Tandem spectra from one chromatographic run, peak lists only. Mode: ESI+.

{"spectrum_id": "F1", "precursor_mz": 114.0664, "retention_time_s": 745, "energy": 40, "peak_list": [[51.0234,11],[58.0292,11],[58.0654,13],[68.0499,32],[71.9594,12],[72.9375,36],[94.9584,10],[114.0664,100]]}

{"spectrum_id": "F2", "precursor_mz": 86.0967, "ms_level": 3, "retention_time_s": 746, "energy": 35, "peak_list": [[80.3703,91],[86.0972,100]]}

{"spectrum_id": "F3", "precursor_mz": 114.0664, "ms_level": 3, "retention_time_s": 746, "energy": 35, "peak_list": [[52.4898,100],[57.2737,96]]}

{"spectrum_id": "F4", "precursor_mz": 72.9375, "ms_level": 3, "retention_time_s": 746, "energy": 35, "peak_list": [[50.3903,100],[52.5214,66],[52.8336,65],[57.3911,61],[61.0240,60],[61.6352,66],[65.6446,58],[66.2090,65],[70.0509,61]]}

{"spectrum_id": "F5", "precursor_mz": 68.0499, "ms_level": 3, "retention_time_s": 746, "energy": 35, "peak_list": [[52.5219,93],[55.2486,93],[56.3799,90],[57.8672,100],[58.8435,96],[59.3684,92],[60.4853,97],[61.4219,88],[61.8458,95],[65.4240,97]]}

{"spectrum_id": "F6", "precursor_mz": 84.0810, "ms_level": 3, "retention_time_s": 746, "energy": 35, "peak_list": [[51.1877,88],[54.0802,81],[55.7260,78],[57.4733,99],[61.0444,80],[63.7872,84],[64.2492,100],[71.5319,85],[71.5769,81],[77.2518,95]]}

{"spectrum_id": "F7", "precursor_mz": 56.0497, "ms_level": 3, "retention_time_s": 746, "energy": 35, "peak_list": [[51.1437,81],[52.3464,100]]}

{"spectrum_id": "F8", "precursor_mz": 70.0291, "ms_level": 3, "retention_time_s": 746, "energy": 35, "peak_list": [[50.8834,65],[51.3885,67],[53.4571,65],[54.4106,68],[55.0972,71],[55.2924,100],[58.2794,73],[58.9452,69],[67.4024,73],[68.4843,80]]}

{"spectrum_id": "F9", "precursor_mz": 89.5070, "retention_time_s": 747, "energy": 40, "peak_list": [[55.9347,33],[71.9405,41],[72.0810,44],[72.9374,100]]}

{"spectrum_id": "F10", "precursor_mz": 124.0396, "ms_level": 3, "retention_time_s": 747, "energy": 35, "peak_list": [[78.0344,27],[80.0498,44],[85.5844,8],[96.0450,13],[124.0396,100]]}

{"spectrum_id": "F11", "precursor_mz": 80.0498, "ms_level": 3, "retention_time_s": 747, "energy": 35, "peak_list": [[53.0388,19],[65.3577,3],[80.0497,100]]}

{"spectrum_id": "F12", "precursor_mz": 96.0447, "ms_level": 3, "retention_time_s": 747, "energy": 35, "peak_list": [[63.4309,6],[68.0494,15],[78.0347,15],[96.0445,100]]}

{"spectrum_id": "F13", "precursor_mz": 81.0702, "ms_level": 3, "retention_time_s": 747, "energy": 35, "peak_list": [[57.3434,79],[62.3897,84],[70.6640,100]]}

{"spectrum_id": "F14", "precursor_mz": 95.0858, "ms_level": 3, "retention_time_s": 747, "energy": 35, "peak_list": [[68.1222,80],[73.0662,86],[85.9669,100]]}

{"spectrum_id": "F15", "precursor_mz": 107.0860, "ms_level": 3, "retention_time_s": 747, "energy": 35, "peak_list": [[71.0984,54],[91.0547,100]]}

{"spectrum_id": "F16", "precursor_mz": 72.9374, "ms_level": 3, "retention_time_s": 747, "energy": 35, "peak_list": [[54.5042,83],[55.0985,77],[55.5619,89],[56.6375,84],[56.7448,88],[57.2259,77],[58.0054,73],[59.6047,83],[61.0083,100],[69.4689,89]]}

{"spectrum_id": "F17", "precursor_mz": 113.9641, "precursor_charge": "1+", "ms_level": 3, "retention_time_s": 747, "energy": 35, "peak_list": [[50.4458,63],[51.5828,62],[53.8020,60],[57.0260,64],[58.0562,62],[62.6621,60],[72.9370,100],[90.7663,67],[91.4523,66],[109.0730,59]]}

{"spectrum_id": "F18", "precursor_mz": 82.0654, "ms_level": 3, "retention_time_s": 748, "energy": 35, "peak_list": [[55.0546,100],[68.1840,75]]}

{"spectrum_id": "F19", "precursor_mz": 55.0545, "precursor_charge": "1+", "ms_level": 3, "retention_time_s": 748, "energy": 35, "peak_list": [[50.1908,100],[51.3017,95]]}

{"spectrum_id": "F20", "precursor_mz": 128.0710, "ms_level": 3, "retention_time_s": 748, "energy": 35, "peak_list": [[51.2925,73],[57.6043,72],[61.6467,87],[68.3284,100]]}

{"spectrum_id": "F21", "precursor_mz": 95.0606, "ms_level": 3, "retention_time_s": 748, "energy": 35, "peak_list": [[54.0341,31],[69.3323,12],[95.0609,100]]}

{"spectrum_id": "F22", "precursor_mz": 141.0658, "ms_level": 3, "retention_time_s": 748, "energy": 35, "peak_list": [[81.2413,78],[95.0597,100],[125.5583,87]]}

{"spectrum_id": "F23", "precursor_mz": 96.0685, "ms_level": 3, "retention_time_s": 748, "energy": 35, "peak_list": [[54.0343,82],[68.0498,100],[78.5209,46],[96.0683,57]]}

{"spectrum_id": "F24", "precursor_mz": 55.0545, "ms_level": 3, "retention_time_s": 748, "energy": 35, "peak_list": [[53.3003,100]]}

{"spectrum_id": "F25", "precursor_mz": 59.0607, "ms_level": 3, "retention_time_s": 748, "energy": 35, "peak_list": [[50.9569,85],[52.6080,95],[53.4086,100],[53.7812,79],[57.5246,88]]}

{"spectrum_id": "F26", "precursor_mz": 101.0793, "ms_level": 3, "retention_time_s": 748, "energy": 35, "peak_list": [[50.7474,76],[51.7193,74],[55.7769,75],[61.9517,73],[68.7328,85],[73.4127,79],[82.7266,81],[85.1440,100],[92.9732,82],[99.3852,87]]}

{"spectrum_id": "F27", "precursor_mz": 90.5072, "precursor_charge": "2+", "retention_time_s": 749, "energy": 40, "peak_list": [[56.9652,25],[57.9351,100],[72.0813,61],[97.0100,34],[115.9645,61],[116.9722,48],[123.7228,16],[133.9749,25],[134.4465,16],[178.2749,17]]}

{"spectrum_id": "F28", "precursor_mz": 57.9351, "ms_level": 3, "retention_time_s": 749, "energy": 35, "peak_list": [[54.2791,100]]}

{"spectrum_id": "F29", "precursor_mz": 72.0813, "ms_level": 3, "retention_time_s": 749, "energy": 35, "peak_list": [[54.3472,87],[62.8864,100]]}

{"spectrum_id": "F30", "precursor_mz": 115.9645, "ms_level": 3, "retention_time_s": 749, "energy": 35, "peak_list": [[61.0062,100],[97.9969,86]]}

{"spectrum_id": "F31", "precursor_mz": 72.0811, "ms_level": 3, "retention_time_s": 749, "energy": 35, "peak_list": [[55.0545,37],[57.0577,43],[72.0811,100]]}

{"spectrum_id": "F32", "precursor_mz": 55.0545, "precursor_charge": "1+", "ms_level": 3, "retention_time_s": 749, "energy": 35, "peak_list": [[53.6343,100]]}

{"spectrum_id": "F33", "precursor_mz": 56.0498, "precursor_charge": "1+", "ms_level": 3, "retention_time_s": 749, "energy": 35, "peak_list": [[50.5990,76],[50.9181,96],[50.9234,100],[53.3487,71]]}

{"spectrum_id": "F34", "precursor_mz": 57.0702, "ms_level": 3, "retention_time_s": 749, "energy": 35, "peak_list": [[50.2100,100],[53.4763,88],[53.5536,90],[54.5675,82]]}

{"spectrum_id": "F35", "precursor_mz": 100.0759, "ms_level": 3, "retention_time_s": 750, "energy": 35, "peak_list": [[55.4221,21],[56.0499,36],[82.4357,22],[90.9358,25],[100.0760,100]]}

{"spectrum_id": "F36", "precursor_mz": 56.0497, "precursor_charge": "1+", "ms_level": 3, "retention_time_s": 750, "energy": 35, "peak_list": [[52.6846,90],[56.0495,100]]}

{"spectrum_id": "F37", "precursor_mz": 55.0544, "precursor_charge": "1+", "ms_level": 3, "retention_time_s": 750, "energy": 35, "peak_list": [[50.1736,83],[51.3940,96],[51.8765,87],[52.3554,85],[52.6952,100],[52.7964,88],[53.1461,89],[53.4191,73]]}

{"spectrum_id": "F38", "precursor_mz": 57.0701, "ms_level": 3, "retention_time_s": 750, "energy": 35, "peak_list": [[50.3506,89],[52.3594,100]]}

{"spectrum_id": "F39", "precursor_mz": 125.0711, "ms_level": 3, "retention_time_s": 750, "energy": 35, "peak_list": [[58.3501,96],[66.4423,71],[68.8815,88],[68.9976,100],[79.4252,76],[93.6187,83]]}

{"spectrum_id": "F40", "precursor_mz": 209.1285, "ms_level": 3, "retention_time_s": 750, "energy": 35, "peak_list": [[57.0701,100],[83.2790,5],[125.0713,12],[126.0546,25],[148.1831,10],[164.1531,5],[178.2752,24],[209.1302,6]]}

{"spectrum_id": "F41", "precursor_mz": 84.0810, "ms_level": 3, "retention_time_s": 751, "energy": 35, "peak_list": [[55.0545,7],[56.0497,46],[59.9023,3],[67.0549,4],[82.0656,7],[84.0810,100]]}

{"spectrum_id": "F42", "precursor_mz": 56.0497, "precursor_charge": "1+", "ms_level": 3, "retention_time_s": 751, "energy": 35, "peak_list": [[52.1409,100]]}

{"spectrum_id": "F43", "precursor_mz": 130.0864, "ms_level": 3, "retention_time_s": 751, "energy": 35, "peak_list": [[54.8928,87],[65.8971,100],[75.3960,92],[82.2093,91],[89.9046,94],[92.7694,98],[94.3387,97],[96.8045,94],[124.8590,89],[128.2018,90]]}

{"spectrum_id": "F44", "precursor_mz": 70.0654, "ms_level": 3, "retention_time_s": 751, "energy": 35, "peak_list": [[53.4659,8],[70.0654,100]]}

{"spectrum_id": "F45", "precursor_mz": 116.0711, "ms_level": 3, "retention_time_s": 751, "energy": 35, "peak_list": [[54.2541,75],[54.6398,74],[60.9156,77],[68.1787,82],[71.0027,85],[72.6131,100],[73.3168,76],[87.3299,80],[92.8102,79],[113.7918,74]]}

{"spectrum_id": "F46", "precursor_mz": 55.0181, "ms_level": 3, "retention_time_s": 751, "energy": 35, "peak_list": [[50.1870,100]]}

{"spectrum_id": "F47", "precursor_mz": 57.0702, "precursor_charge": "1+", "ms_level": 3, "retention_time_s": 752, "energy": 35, "peak_list": [[54.7564,100]]}

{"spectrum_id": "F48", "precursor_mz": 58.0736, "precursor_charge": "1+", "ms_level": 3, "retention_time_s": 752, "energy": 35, "peak_list": [[51.0631,88],[51.2797,88],[53.9545,100],[54.8764,94],[55.1460,93]]}

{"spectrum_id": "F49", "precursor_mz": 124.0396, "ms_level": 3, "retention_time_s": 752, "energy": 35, "peak_list": [[57.3321,8],[67.3028,7],[78.0341,27],[80.0495,51],[124.0391,100]]}

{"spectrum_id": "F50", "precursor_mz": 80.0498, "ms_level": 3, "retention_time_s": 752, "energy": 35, "peak_list": [[53.0387,16],[53.0480,3],[67.9411,3],[80.0497,100]]}

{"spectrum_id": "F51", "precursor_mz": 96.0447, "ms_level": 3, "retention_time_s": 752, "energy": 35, "peak_list": [[68.0495,10],[78.0345,16],[83.9254,7],[96.0446,100]]}

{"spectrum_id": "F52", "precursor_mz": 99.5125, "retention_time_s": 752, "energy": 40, "peak_list": [[56.0502,100]]}

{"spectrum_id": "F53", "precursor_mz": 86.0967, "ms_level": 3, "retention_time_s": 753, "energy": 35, "peak_list": [[50.6917,94],[50.9613,96],[55.6432,88],[56.2454,98],[58.1207,96],[58.4039,83],[66.9878,95],[68.4923,100],[73.4187,86],[78.2174,81]]}

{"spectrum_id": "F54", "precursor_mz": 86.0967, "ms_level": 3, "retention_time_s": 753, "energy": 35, "peak_list": [[54.2856,22],[54.5774,27],[55.9001,20],[61.2999,24],[61.8431,21],[69.4346,22],[70.2884,23],[77.1118,21],[81.3310,22],[86.0968,100]]}

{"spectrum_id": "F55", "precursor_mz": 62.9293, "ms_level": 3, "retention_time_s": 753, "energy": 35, "peak_list": [[52.8493,81],[56.1214,82],[57.8786,80],[58.1711,100],[59.1832,77]]}

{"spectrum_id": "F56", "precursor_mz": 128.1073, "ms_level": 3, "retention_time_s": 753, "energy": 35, "peak_list": [[52.0888,84],[59.5306,91],[60.0848,87],[63.0825,87],[64.8694,84],[82.7353,89],[103.7567,100],[105.1818,100],[116.5958,84],[117.2482,89]]}

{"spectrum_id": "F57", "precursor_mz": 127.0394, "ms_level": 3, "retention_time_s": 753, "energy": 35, "peak_list": [[68.6243,20],[78.0024,19],[108.7042,20],[127.0388,100]]}

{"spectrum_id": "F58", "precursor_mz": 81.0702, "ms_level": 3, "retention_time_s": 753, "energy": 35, "peak_list": [[65.7976,69],[79.0548,100]]}

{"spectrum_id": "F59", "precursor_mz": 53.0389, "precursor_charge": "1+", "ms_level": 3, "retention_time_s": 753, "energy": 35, "peak_list": [[51.4894,100]]}

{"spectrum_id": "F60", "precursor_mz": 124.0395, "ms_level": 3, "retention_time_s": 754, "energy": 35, "peak_list": [[76.5876,8],[78.0345,27],[80.0495,48],[96.0443,10],[124.0395,100]]}

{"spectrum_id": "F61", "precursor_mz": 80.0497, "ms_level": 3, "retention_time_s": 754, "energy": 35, "peak_list": [[53.0390,14],[80.0497,100]]}

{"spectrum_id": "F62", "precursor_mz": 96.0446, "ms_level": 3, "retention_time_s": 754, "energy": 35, "peak_list": [[50.2509,5],[53.3363,6],[56.4912,8],[68.0503,8],[71.1538,6],[71.2830,7],[78.0340,15],[96.0445,100]]}

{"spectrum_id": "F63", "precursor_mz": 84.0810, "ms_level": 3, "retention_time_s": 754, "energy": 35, "peak_list": [[50.6523,72],[63.3904,81],[65.6193,74],[66.7780,77],[70.0329,75],[71.0786,75],[71.3216,74],[79.2956,96],[80.7142,100],[81.5403,85]]}

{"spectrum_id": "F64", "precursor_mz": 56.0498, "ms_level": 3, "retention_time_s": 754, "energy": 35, "peak_list": [[50.9649,95],[52.7602,100],[53.6773,89]]}

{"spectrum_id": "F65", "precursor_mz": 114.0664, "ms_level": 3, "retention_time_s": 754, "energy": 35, "peak_list": [[53.1507,84],[59.1597,83],[64.8971,86],[65.9877,100],[72.4591,83],[74.9817,90],[76.5300,83],[77.6619,89],[94.0031,83],[100.3025,82]]}

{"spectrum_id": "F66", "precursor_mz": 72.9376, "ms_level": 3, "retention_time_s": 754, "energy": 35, "peak_list": [[50.3885,100],[51.5345,80],[53.5573,97],[56.3581,86],[61.5988,92],[61.6956,87],[62.7810,82],[66.4576,95],[67.5087,81],[69.1487,83]]}

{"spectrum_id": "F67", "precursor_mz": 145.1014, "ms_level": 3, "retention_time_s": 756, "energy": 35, "peak_list": [[53.0861,17],[66.0889,15],[91.0542,28],[105.0697,80],[117.0702,25],[130.0782,70],[145.1021,100]]}

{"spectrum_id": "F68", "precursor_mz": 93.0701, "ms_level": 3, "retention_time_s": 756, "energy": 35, "peak_list": [[51.0237,89],[77.0391,100]]}

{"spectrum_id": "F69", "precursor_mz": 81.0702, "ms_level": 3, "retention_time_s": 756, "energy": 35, "peak_list": [[50.2786,78],[51.1797,82],[51.8886,76],[57.0644,78],[63.3336,75],[66.7951,87],[73.1839,100],[75.1761,79],[76.2146,78],[77.5462,91]]}

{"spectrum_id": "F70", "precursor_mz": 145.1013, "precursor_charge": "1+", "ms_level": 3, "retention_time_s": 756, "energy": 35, "peak_list": [[92.0178,42],[105.0702,100],[106.7878,44],[130.0778,95],[145.1015,68]]}

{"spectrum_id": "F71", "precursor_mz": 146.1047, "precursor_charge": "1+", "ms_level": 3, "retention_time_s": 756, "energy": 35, "peak_list": [[53.4864,50],[56.8477,49],[83.8536,52],[96.0634,47],[97.4247,50],[106.0740,100],[122.6140,49],[131.0812,82],[146.1057,85]]}

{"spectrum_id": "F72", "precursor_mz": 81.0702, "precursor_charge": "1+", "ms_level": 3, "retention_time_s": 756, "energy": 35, "peak_list": [[67.5309,100],[71.4118,95]]}

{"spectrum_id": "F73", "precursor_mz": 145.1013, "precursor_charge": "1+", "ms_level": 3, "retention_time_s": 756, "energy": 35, "peak_list": [[54.0839,82],[60.0749,85],[86.3721,76],[86.3844,77],[105.0693,100],[132.3508,85],[145.1008,84]]}

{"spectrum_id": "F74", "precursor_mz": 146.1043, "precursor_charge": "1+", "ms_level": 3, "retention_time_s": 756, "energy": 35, "peak_list": [[65.6091,68],[118.0731,72],[146.1040,100]]}

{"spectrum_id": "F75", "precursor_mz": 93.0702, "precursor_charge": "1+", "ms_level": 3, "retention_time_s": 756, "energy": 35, "peak_list": [[52.4179,80],[55.2443,76],[70.3049,79],[79.0393,77],[80.2084,97],[81.2713,79],[82.6761,100],[83.7558,86],[88.5760,77],[91.3630,76]]}

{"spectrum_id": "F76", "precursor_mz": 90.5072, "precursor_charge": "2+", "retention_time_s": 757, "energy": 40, "peak_list": [[57.9351,100],[66.6069,15],[72.0811,89],[74.9376,18],[76.8048,14],[88.0046,44],[98.9622,27],[115.9644,95],[116.9719,22],[178.2892,38]]}

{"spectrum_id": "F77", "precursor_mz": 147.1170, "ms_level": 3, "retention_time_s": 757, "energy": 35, "peak_list": [[55.0545,16],[67.0546,29],[79.0546,17],[81.0702,18],[91.0545,48],[93.0698,13],[105.0701,100],[117.0703,6],[119.0856,44],[147.1170,24]]}

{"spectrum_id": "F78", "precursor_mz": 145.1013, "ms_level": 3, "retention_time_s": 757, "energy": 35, "peak_list": [[63.1925,9],[65.5936,8],[91.0548,20],[105.0701,91],[117.0702,32],[128.0641,8],[130.0778,64],[143.0855,15],[145.1011,100]]}

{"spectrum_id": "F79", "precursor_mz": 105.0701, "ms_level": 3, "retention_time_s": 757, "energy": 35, "peak_list": [[65.0385,12],[77.0385,46],[79.0546,71],[79.4009,9],[95.0492,54],[103.0538,50],[105.0700,100]]}

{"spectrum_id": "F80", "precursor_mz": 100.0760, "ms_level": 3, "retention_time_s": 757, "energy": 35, "peak_list": [[60.8444,29],[92.8433,25],[100.0757,100]]}

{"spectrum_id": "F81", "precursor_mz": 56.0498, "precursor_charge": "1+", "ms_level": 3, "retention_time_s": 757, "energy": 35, "peak_list": [[50.1605,67],[53.5571,85],[56.0495,100]]}

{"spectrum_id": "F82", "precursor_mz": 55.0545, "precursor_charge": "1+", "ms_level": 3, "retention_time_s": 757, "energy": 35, "peak_list": [[51.2655,72],[51.2877,65],[51.7204,68],[52.6580,100],[52.8652,76],[53.0141,77]]}

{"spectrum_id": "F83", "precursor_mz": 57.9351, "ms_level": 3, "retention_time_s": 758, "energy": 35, "peak_list": [[51.2951,77],[51.5738,82],[52.8914,100]]}

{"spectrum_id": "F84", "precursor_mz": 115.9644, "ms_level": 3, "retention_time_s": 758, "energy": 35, "peak_list": [[61.2087,65],[68.8845,68],[74.9382,100]]}

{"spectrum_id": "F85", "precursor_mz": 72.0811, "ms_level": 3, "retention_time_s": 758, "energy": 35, "peak_list": [[54.5944,93],[55.8162,92],[56.8319,93],[57.7305,88],[60.8992,92],[60.9627,88],[61.1445,98],[63.8300,92],[66.2920,97],[68.9283,100]]}

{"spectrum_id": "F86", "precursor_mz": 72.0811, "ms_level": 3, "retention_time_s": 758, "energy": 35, "peak_list": [[50.0422,15],[55.0544,46],[56.0498,25],[57.0576,46],[70.0658,18],[72.0813,100]]}

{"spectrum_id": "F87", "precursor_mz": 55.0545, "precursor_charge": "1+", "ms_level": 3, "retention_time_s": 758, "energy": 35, "peak_list": [[50.4703,100],[51.4386,91]]}

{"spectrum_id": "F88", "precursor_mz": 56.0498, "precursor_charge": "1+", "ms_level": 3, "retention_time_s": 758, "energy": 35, "peak_list": [[51.5766,78],[53.8845,81],[54.3756,87],[56.0497,100]]}

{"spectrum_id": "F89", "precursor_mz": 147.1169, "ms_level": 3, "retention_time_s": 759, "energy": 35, "peak_list": [[62.6058,25],[67.0554,25],[91.0545,58],[105.0704,100],[119.0861,36]]}

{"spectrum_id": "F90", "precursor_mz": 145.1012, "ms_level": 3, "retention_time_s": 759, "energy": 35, "peak_list": [[106.1202,83],[133.5108,96],[145.1001,100]]}

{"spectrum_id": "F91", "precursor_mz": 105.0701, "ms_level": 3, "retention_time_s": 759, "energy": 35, "peak_list": [[103.2002,100]]}

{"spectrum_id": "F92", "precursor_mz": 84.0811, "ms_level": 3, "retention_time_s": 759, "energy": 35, "peak_list": [[55.0546,7],[56.0497,51],[67.3836,3],[69.0571,4],[82.0653,5],[84.0809,100]]}

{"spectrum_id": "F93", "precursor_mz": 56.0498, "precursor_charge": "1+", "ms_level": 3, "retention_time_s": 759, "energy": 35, "peak_list": [[50.6468,100]]}

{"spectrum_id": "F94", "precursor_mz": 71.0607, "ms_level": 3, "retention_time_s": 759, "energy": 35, "peak_list": [[56.0374,55],[61.7824,52],[71.0605,100]]}

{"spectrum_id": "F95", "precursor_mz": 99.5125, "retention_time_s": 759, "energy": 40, "peak_list": [[51.2696,100]]}

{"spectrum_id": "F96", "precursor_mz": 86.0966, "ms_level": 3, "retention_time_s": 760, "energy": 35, "peak_list": [[51.7640,100],[81.1069,98]]}

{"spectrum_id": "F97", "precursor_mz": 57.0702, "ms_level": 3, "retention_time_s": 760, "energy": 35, "peak_list": [[51.2523,67],[51.7041,100],[51.9913,70]]}

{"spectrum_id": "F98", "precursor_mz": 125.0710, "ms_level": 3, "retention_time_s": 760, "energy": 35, "peak_list": [[59.7017,87],[73.7087,77],[80.0490,80],[85.5537,80],[90.5120,86],[91.3660,100],[96.4220,85],[97.6785,78],[107.7424,77],[108.0443,88]]}

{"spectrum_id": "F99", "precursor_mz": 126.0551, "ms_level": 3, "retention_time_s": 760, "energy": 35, "peak_list": [[61.1722,100],[67.3434,89]]}

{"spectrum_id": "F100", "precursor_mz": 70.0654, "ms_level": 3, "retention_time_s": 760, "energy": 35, "peak_list": [[56.9453,6],[70.0654,100]]}

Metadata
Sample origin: Homo sapiens
Instrument: Thermo Fusion Tribrid Orbitrap
Material: feces
Extract: 80% methanol with 0.1% formic acid
Run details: treatment: defined diet; chromatography: Reversed phase; BEH C18 column (2.1 × 100 mm, 1.7 µm particle size; )
Study: Global profiling for human feces
Accession: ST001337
